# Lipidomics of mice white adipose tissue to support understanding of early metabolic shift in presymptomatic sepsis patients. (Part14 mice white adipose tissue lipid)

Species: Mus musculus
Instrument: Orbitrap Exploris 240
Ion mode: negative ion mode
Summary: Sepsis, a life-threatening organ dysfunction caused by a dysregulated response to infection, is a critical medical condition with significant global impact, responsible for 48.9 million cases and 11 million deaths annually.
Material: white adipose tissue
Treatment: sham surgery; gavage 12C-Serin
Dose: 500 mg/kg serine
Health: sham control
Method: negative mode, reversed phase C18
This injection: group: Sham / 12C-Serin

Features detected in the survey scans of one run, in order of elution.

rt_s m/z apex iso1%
455 859.186 1.5e5 -
455 966.093 1.4e5 82
455 1000.093 1.3e5 76
455 973.079 1.3e5 38
455 901.180 9.0e4 -
455 728.108 1.3e5 -
455 433.871 1.2e5 -
455 749.581 9.5e4 -
455 339.916 7.9e4 -
455 265.850 7.8e4 -
456 203.087 4.2e5 -
456 834.189 4.0e5 75
456 942.021 3.5e5 83
456 921.082 3.1e5 -
456 203.074 1.6e5 -
456 946.157 1.3e5 -
456 815.178 1.3e5 -
456 982.081 1.0e5 -
457 952.049 5.4e5 86
457 944.019 3.9e5 66
457 972.078 2.7e5 -
457 852.576 2.6e5 54
457 900.180 2.2e5 -
457 892.171 1.8e5 90
457 816.179 1.4e5 -
457 861.184 1.1e5 -
457 860.186 8.9e4 -
457 880.154 8.8e4 -
457 949.089 8.7e4 -
457 570.466 8.1e4 -
457 918.027 8.0e4 -
457 817.156 3.7e5 63
457 727.107 2.0e5 -
457 945.082 1.8e5 83
457 792.143 1.1e5 -
457 201.071 1.0e5 -
457 853.134 1.0e5 57
457 729.106 9.9e4 -
457 226.966 9.7e4 -
458 950.181 5.7e5 48
